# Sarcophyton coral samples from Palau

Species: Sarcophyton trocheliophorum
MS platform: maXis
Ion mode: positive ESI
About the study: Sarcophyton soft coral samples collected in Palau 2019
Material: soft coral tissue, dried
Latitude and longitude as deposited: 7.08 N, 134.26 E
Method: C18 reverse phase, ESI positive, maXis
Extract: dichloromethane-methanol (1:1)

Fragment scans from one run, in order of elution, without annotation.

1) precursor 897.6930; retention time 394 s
m/z (Th) | I(rel)
--- | ---
85.070 | 3
93.027 | 17
99.088 | 4
184.054 | 5
203.123 | 3
245.139 | 6
247.075 | 3
299.282 | 6
313.259 | 5
317.294 | 100
318.299 | 21
319.304 | 3
325.206 | 4
395.307 | 6
396.319 | 3
412.284 | 4
440.305 | 4
441.312 | 3
450.295 | 5
471.328 | 28
472.341 | 8
483.811 | 5
557.420 | 4
894.572 | 3
895.499 | 3

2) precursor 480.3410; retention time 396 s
m/z (Th) | I(rel)
--- | ---
98.069 | 5
98.957 | 4
154.989 | 5
308.320 | 100
309.323 | 27
326.332 | 16
327.335 | 4
406.300 | 4
462.332 | 4
480.339 | 10

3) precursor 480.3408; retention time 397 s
m/z (Th) | I(rel)
--- | ---
98.069 | 4
98.958 | 3
154.989 | 6
233.101 | 3
308.320 | 100
309.324 | 27
310.326 | 5
326.333 | 17
327.336 | 4
406.301 | 3
462.326 | 4
480.341 | 8

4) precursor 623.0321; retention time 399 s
m/z (Th) | I(rel)
--- | ---
289.931 | 5
323.188 | 23
324.190 | 5
325.202 | 5
331.944 | 8
333.941 | 4
351.950 | 6
353.948 | 4
373.957 | 4
393.964 | 16
413.971 | 11
415.965 | 9
455.982 | 14
457.978 | 4
475.990 | 16
477.985 | 29
478.984 | 4
540.004 | 81
541.006 | 8
558.016 | 25
623.032 | 100

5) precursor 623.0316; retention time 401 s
m/z (Th) | I(rel)
--- | ---
289.930 | 5
323.188 | 29
324.191 | 6
325.204 | 4
331.945 | 8
351.951 | 5
353.947 | 4
393.964 | 15
413.971 | 9
415.965 | 10
455.983 | 14
457.978 | 4
475.990 | 19
477.986 | 26
540.003 | 80
541.008 | 9
558.015 | 27
559.017 | 4
623.032 | 100

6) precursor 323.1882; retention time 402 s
m/z (Th) | I(rel)
--- | ---
81.042 | 8
93.042 | 9
95.058 | 9
105.042 | 10
107.059 | 8
117.042 | 7
119.058 | 14
131.062 | 8
133.077 | 7
135.056 | 9
135.092 | 8
145.080 | 6
147.057 | 6
149.074 | 8
159.094 | 8
171.073 | 9
175.092 | 28
176.098 | 7
180.079 | 20
187.127 | 7
188.077 | 13
189.085 | 21
193.038 | 7
197.082 | 9
209.117 | 6
223.047 | 9
225.065 | 7
323.188 | 100

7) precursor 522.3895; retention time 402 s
m/z (Th) | I(rel)
--- | ---
86.067 | 13
104.080 | 68
105.086 | 5
124.976 | 35
166.042 | 8
181.007 | 24
184.055 | 88
185.057 | 5
224.087 | 3
240.085 | 31
241.089 | 4
519.260 | 12
520.261 | 3
522.389 | 100

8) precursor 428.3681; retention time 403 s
m/z (Th) | I(rel)
--- | ---
84.999 | 77
86.004 | 5
95.058 | 2
98.957 | 4
144.079 | 16
267.254 | 5
285.268 | 3
367.179 | 9
369.292 | 20
370.295 | 4
428.368 | 100

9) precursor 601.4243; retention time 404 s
m/z (Th) | I(rel)
--- | ---
107.059 | 11
121.076 | 7
133.077 | 4
135.057 | 6
145.078 | 4
149.074 | 12
159.059 | 4
159.096 | 6
161.075 | 5
163.092 | 13
173.077 | 6
173.113 | 5
175.092 | 51
176.096 | 6
177.107 | 11
189.109 | 19
190.112 | 4
205.104 | 5
217.140 | 4
227.127 | 4
255.196 | 5
265.181 | 4
283.193 | 63
284.197 | 15
301.205 | 100
302.208 | 23
303.213 | 4
601.427 | 7

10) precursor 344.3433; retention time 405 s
m/z (Th) | I(rel)
--- | ---
74.030 | 63
105.044 | 25
107.059 | 42
109.039 | 25
119.061 | 51
121.077 | 48
133.077 | 37
135.057 | 38
145.078 | 36
147.094 | 26
149.074 | 81
157.080 | 31
159.060 | 24
159.096 | 36
161.075 | 40
161.111 | 28
169.081 | 27
171.097 | 31
173.077 | 31
175.092 | 100
189.110 | 26
213.110 | 26
215.126 | 44
227.127 | 29
283.194 | 97
300.220 | 25
342.233 | 44
344.343 | 71

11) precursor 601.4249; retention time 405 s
m/z (Th) | I(rel)
--- | ---
95.057 | 4
107.059 | 11
121.076 | 7
135.057 | 8
145.079 | 4
149.074 | 14
159.059 | 5
159.095 | 5
161.075 | 4
161.111 | 3
163.091 | 14
173.077 | 4
173.112 | 5
175.092 | 52
176.096 | 8
177.107 | 11
187.093 | 3
189.109 | 22
201.111 | 4
209.117 | 3
227.127 | 4
255.198 | 5
265.182 | 6
283.193 | 58
284.197 | 13
301.205 | 100
302.208 | 19
601.423 | 7

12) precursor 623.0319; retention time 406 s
m/z (Th) | I(rel)
--- | ---
289.932 | 4
323.188 | 57
324.191 | 11
325.202 | 8
331.944 | 7
351.951 | 5
353.945 | 4
393.965 | 14
413.971 | 9
415.966 | 9
455.983 | 14
457.980 | 5
475.990 | 15
477.986 | 30
540.004 | 73
541.005 | 8
558.016 | 24
623.032 | 100

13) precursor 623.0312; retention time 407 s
m/z (Th) | I(rel)
--- | ---
287.936 | 4
289.932 | 4
323.188 | 23
324.192 | 4
325.203 | 5
331.944 | 7
351.952 | 7
393.964 | 15
413.970 | 10
415.968 | 10
455.983 | 14
457.977 | 5
475.989 | 16
477.986 | 29
478.981 | 4
540.003 | 78
541.006 | 7
558.013 | 24
623.032 | 100

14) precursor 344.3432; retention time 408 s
m/z (Th) | I(rel)
--- | ---
74.029 | 97
85.072 | 16
105.043 | 24
107.059 | 27
109.075 | 24
119.061 | 33
121.077 | 40
131.063 | 19
133.077 | 18
135.057 | 15
147.095 | 30
149.073 | 34
156.070 | 13
157.078 | 22
159.096 | 31
161.073 | 19
171.098 | 17
175.092 | 37
185.114 | 18
189.109 | 17
197.115 | 22
201.112 | 16
225.147 | 18
282.268 | 15
283.193 | 15
285.210 | 22
342.237 | 14
344.343 | 100

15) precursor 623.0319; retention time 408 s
m/z (Th) | I(rel)
--- | ---
323.187 | 4
331.943 | 11
351.952 | 7
353.948 | 4
393.963 | 17
413.971 | 12
415.966 | 11
455.984 | 16
457.980 | 5
475.990 | 16
477.986 | 33
478.983 | 4
540.003 | 80
541.006 | 8
558.016 | 27
623.031 | 100

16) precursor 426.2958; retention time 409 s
m/z (Th) | I(rel)
--- | ---
84.999 | 7
98.957 | 2
130.006 | 2
138.030 | 8
139.035 | 4
139.991 | 1
149.059 | 2
152.046 | 2
153.052 | 1
166.062 | 2
194.098 | 2
208.111 | 2
211.076 | 3
222.132 | 3
236.150 | 1
250.164 | 1
285.164 | 1
346.300 | 8
347.301 | 2
360.315 | 2
362.294 | 22
363.296 | 5
367.181 | 4
368.185 | 2
369.294 | 2
411.272 | 2
424.295 | 2
426.295 | 100

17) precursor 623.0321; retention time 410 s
m/z (Th) | I(rel)
--- | ---
289.931 | 5
331.944 | 8
351.951 | 6
393.965 | 17
413.970 | 11
415.966 | 11
455.984 | 14
457.981 | 5
475.991 | 16
477.986 | 32
540.005 | 78
541.006 | 10
558.016 | 29
623.031 | 100

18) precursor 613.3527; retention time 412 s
m/z (Th) | I(rel)
--- | ---
119.060 | 53
121.077 | 74
133.077 | 60
143.063 | 59
145.079 | 50
149.037 | 37
149.075 | 61
157.080 | 82
163.091 | 39
169.082 | 56
171.097 | 70
173.113 | 39
181.081 | 52
193.085 | 39
195.099 | 50
196.106 | 39
197.113 | 46
199.130 | 41
207.100 | 46
209.114 | 40
211.132 | 83
221.116 | 46
223.132 | 57
225.148 | 42
235.133 | 44
237.148 | 62
553.330 | 100
554.331 | 44

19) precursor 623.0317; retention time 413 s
m/z (Th) | I(rel)
--- | ---
269.924 | 4
289.931 | 4
331.945 | 8
351.953 | 5
353.946 | 3
393.963 | 14
395.961 | 4
413.970 | 10
415.966 | 11
455.982 | 12
457.979 | 6
475.991 | 17
477.985 | 30
540.004 | 81
541.008 | 9
558.015 | 25
623.032 | 100

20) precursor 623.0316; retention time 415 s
m/z (Th) | I(rel)
--- | ---
289.932 | 5
331.944 | 9
351.951 | 8
353.946 | 4
393.963 | 17
395.961 | 4
413.972 | 10
415.967 | 11
455.982 | 15
457.980 | 5
475.990 | 17
477.986 | 26
540.004 | 83
541.006 | 10
558.017 | 24
623.032 | 100

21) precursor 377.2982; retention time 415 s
m/z (Th) | I(rel)
--- | ---
123.056 | 8
179.124 | 100
180.127 | 12
193.141 | 3
359.287 | 3
377.298 | 28

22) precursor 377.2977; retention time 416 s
m/z (Th) | I(rel)
--- | ---
109.039 | 4
123.056 | 9
179.124 | 100
180.127 | 12
193.141 | 4
377.297 | 24

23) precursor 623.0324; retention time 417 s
m/z (Th) | I(rel)
--- | ---
269.924 | 3
289.931 | 5
331.944 | 8
351.950 | 6
393.964 | 16
413.972 | 11
415.966 | 9
455.984 | 14
457.979 | 5
475.990 | 18
477.986 | 29
540.004 | 73
541.005 | 8
558.014 | 26
623.032 | 100

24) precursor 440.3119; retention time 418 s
m/z (Th) | I(rel)
--- | ---
95.006 | 1
124.013 | 2
125.020 | 1
130.006 | 1
149.060 | 1
152.047 | 9
153.053 | 1
163.075 | 1
166.063 | 2
176.086 | 1
194.097 | 2
211.076 | 2
222.130 | 2
236.147 | 2
264.179 | 1
306.228 | 1
360.315 | 6
361.316 | 2
362.298 | 1
376.311 | 17
377.314 | 4
405.254 | 1
406.259 | 1
421.266 | 2
425.284 | 2
426.290 | 1
437.286 | 1
440.311 | 100

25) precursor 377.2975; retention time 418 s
m/z (Th) | I(rel)
--- | ---
95.057 | 4
107.059 | 3
109.039 | 8
121.077 | 5
123.056 | 50
124.059 | 3
135.056 | 3
137.073 | 6
179.124 | 100
180.127 | 11
193.141 | 3
303.221 | 3
321.233 | 43
322.235 | 7
359.285 | 9
377.297 | 87

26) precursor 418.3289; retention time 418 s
m/z (Th) | I(rel)
--- | ---
90.008 | 5
108.022 | 14
336.317 | 39
337.320 | 12
354.328 | 100
355.331 | 21
399.279 | 6

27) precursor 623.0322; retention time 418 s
m/z (Th) | I(rel)
--- | ---
289.934 | 5
331.944 | 8
351.951 | 5
393.964 | 15
413.971 | 11
415.965 | 11
455.984 | 15
457.977 | 4
475.989 | 16
477.986 | 31
540.004 | 83
541.006 | 10
558.014 | 25
623.032 | 100

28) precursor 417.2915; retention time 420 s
m/z (Th) | I(rel)
--- | ---
107.061 | 4
108.020 | 15
134.005 | 4
161.114 | 3
295.182 | 5
313.191 | 6
321.231 | 4
331.211 | 9
336.316 | 58
337.320 | 10
343.183 | 12
354.329 | 100
355.332 | 23
359.184 | 4
377.298 | 7
399.279 | 75
400.282 | 18
415.245 | 8
415.313 | 5

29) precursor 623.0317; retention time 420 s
m/z (Th) | I(rel)
--- | ---
289.932 | 5
331.944 | 6
351.953 | 5
353.946 | 4
393.964 | 17
413.971 | 10
415.968 | 11
455.982 | 12
457.979 | 4
475.990 | 15
477.985 | 28
478.984 | 4
540.005 | 75
541.005 | 8
558.015 | 25
623.032 | 100

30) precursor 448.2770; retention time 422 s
m/z (Th) | I(rel)
--- | ---
95.056 | 5
105.044 | 5
107.059 | 3
121.077 | 3
134.073 | 13
137.032 | 3
147.095 | 3
156.057 | 23
157.078 | 5
180.996 | 3
196.115 | 3
202.066 | 28
203.068 | 5
232.148 | 2
287.187 | 29
288.191 | 12
338.340 | 3
341.170 | 4
341.721 | 3
369.242 | 4
430.260 | 3
445.282 | 2
445.324 | 6
448.279 | 100

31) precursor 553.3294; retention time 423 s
m/z (Th) | I(rel)
--- | ---
105.045 | 42
107.060 | 68
121.038 | 48
121.075 | 38
135.095 | 38
143.063 | 55
147.095 | 36
157.082 | 54
169.080 | 73
209.115 | 37
211.092 | 34
211.132 | 100
221.116 | 80
225.111 | 44
269.108 | 37
273.167 | 37
319.196 | 92
343.190 | 88
344.189 | 35
361.202 | 66
452.259 | 36
463.251 | 39
464.347 | 39
465.350 | 38
533.276 | 43
550.320 | 34
551.326 | 37
551.373 | 36

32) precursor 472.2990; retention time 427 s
m/z (Th) | I(rel)
--- | ---
315.218 | 5
375.242 | 3
412.276 | 66
413.279 | 18
414.280 | 2
472.299 | 100

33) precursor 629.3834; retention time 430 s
m/z (Th) | I(rel)
--- | ---
105.042 | 19
133.077 | 33
140.044 | 24
145.078 | 35
147.094 | 26
163.055 | 100
171.095 | 25
175.056 | 22
177.072 | 36
185.112 | 23
209.114 | 18
213.112 | 21
217.105 | 19
239.127 | 19
269.176 | 19
297.174 | 85
298.178 | 22
299.191 | 19
315.185 | 59
325.133 | 45
325.205 | 45
326.139 | 19
326.207 | 19
327.219 | 24
513.338 | 25
611.368 | 29
626.409 | 24
627.418 | 30

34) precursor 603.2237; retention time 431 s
m/z (Th) | I(rel)
--- | ---
471.215 | 3
472.223 | 3
482.204 | 4
483.214 | 8
484.185 | 4
488.217 | 4
497.195 | 5
498.203 | 52
499.209 | 58
500.214 | 22
501.220 | 6
516.216 | 4
520.206 | 8
521.212 | 3
525.192 | 5
526.200 | 10
527.206 | 72
528.210 | 30
529.190 | 9
530.186 | 5
543.200 | 12
544.207 | 14
545.212 | 6
548.203 | 3
603.223 | 100

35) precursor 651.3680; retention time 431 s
m/z (Th) | I(rel)
--- | ---
337.168 | 100
338.173 | 18
339.176 | 4
343.185 | 22
344.188 | 20
345.189 | 3
349.203 | 20
350.205 | 5
361.198 | 11
362.198 | 8
648.431 | 3
651.370 | 12

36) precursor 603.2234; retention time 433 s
m/z (Th) | I(rel)
--- | ---
471.214 | 4
472.217 | 4
482.208 | 5
483.214 | 8
484.188 | 6
485.220 | 3
488.218 | 4
497.195 | 4
498.202 | 58
499.208 | 63
500.214 | 31
501.220 | 13
502.224 | 4
516.212 | 5
520.207 | 9
521.210 | 3
525.190 | 5
526.196 | 10
527.207 | 75
528.209 | 29
529.213 | 17
530.218 | 6
543.200 | 11
544.209 | 14
545.210 | 6
548.203 | 4
559.235 | 3
603.223 | 100

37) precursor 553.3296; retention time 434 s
m/z (Th) | I(rel)
--- | ---
105.043 | 20
119.061 | 23
121.041 | 32
121.076 | 30
131.062 | 21
133.077 | 36
143.063 | 23
145.078 | 22
149.039 | 27
157.080 | 34
169.081 | 33
171.097 | 44
173.112 | 22
181.081 | 30
183.097 | 32
195.098 | 28
196.106 | 52
197.114 | 45
199.130 | 21
209.115 | 31
211.131 | 100
223.131 | 29
225.147 | 32
235.134 | 20
237.147 | 25
263.130 | 27
319.196 | 51
553.328 | 97

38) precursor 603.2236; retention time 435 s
m/z (Th) | I(rel)
--- | ---
95.057 | 5
107.060 | 5
159.096 | 5
289.167 | 5
471.212 | 6
482.208 | 6
483.204 | 6
484.185 | 5
488.212 | 6
497.195 | 8
498.200 | 64
499.208 | 62
500.215 | 31
501.225 | 9
516.214 | 4
520.210 | 9
525.190 | 5
526.198 | 12
527.206 | 77
528.206 | 33
529.187 | 12
530.198 | 6
543.202 | 13
544.205 | 20
545.215 | 6
575.223 | 5
601.384 | 7
603.222 | 100

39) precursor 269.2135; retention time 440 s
m/z (Th) | I(rel)
--- | ---
81.039 | 28
91.025 | 19
95.057 | 25
105.043 | 67
107.059 | 40
109.075 | 31
119.060 | 53
131.061 | 56
133.077 | 39
135.093 | 23
143.062 | 32
145.079 | 62
147.095 | 33
157.079 | 63
158.086 | 19
159.095 | 100
161.109 | 35
169.081 | 20
171.095 | 41
173.114 | 44
185.114 | 46
187.127 | 20
197.113 | 16
199.129 | 35
201.146 | 18
213.148 | 59
227.163 | 25
269.214 | 80

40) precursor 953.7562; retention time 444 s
m/z (Th) | I(rel)
--- | ---
75.014 | 5
93.027 | 20
327.316 | 5
345.327 | 100
346.331 | 25
423.340 | 5

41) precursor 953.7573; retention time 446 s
m/z (Th) | I(rel)
--- | ---
75.013 | 7
93.026 | 30
133.025 | 4
141.140 | 3
253.275 | 3
327.318 | 7
345.327 | 100
346.332 | 19
423.349 | 6
424.314 | 5
499.357 | 15
500.363 | 3
553.252 | 19
554.261 | 7

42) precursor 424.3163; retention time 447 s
m/z (Th) | I(rel)
--- | ---
109.023 | 1
136.049 | 7
137.055 | 1
150.067 | 4
178.100 | 2
206.134 | 2
220.150 | 3
248.185 | 1
276.219 | 1
290.234 | 1
346.299 | 1
360.315 | 14
361.317 | 3
367.173 | 1
409.293 | 3
410.297 | 1
424.316 | 100

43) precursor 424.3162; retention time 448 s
m/z (Th) | I(rel)
--- | ---
109.024 | 1
136.050 | 8
137.056 | 1
150.066 | 5
151.072 | 1
169.051 | 1
178.102 | 3
206.132 | 2
220.151 | 3
234.167 | 1
248.184 | 1
276.216 | 1
290.234 | 1
318.266 | 1
346.300 | 1
347.301 | 1
360.315 | 14
361.318 | 3
367.183 | 1
409.291 | 3
410.293 | 1
422.299 | 2
424.316 | 100

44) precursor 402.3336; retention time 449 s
m/z (Th) | I(rel)
--- | ---
108.022 | 11
338.332 | 100
339.336 | 24

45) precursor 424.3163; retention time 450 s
m/z (Th) | I(rel)
--- | ---
81.041 | 1
83.056 | 1
98.958 | 1
105.041 | 1
107.058 | 1
109.024 | 3
133.082 | 1
136.051 | 10
137.054 | 1
145.078 | 1
148.053 | 1
150.065 | 6
178.098 | 3
203.090 | 1
206.136 | 1
220.152 | 2
248.184 | 3
253.174 | 1
276.214 | 1
325.195 | 3
326.203 | 1
346.293 | 1
360.315 | 15
361.319 | 2
367.181 | 5
409.289 | 3
422.298 | 4
424.316 | 100

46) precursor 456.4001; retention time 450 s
m/z (Th) | I(rel)
--- | ---
84.999 | 70
109.075 | 4
144.079 | 12
295.286 | 3
313.298 | 3
397.326 | 16
398.326 | 3
456.399 | 100

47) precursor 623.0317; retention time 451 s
m/z (Th) | I(rel)
--- | ---
269.926 | 4
289.930 | 4
331.944 | 10
351.951 | 7
353.949 | 5
393.963 | 18
395.960 | 4
413.972 | 10
415.966 | 12
455.982 | 15
457.977 | 5
475.991 | 17
477.985 | 31
478.984 | 4
540.004 | 81
541.008 | 9
558.015 | 25
621.381 | 4
623.032 | 100

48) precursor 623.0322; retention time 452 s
m/z (Th) | I(rel)
--- | ---
269.922 | 3
289.931 | 4
331.944 | 8
339.184 | 3
351.951 | 6
393.964 | 13
413.970 | 11
415.966 | 8
455.984 | 12
457.979 | 4
475.989 | 15
477.986 | 26
540.004 | 68
541.005 | 8
558.016 | 23
621.388 | 5
623.032 | 100

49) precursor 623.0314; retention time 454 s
m/z (Th) | I(rel)
--- | ---
289.932 | 4
331.945 | 8
339.278 | 14
351.950 | 6
393.963 | 14
413.971 | 11
415.966 | 10
455.983 | 13
457.979 | 4
475.991 | 17
477.985 | 31
540.004 | 77
541.006 | 9
558.015 | 25
621.389 | 4
623.032 | 100

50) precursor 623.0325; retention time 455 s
m/z (Th) | I(rel)
--- | ---
269.923 | 4
289.932 | 5
331.943 | 10
333.939 | 4
339.278 | 8
351.952 | 6
393.963 | 17
413.971 | 11
415.967 | 11
455.982 | 15
457.975 | 4
475.989 | 20
477.984 | 32
540.003 | 78
541.006 | 7
558.015 | 26
623.031 | 100

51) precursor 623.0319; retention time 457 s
m/z (Th) | I(rel)
--- | ---
289.931 | 5
331.945 | 7
351.951 | 6
353.946 | 4
393.964 | 16
413.972 | 8
415.967 | 9
455.983 | 12
457.978 | 5
475.990 | 19
477.985 | 31
540.004 | 78
541.007 | 9
558.016 | 22
623.032 | 100
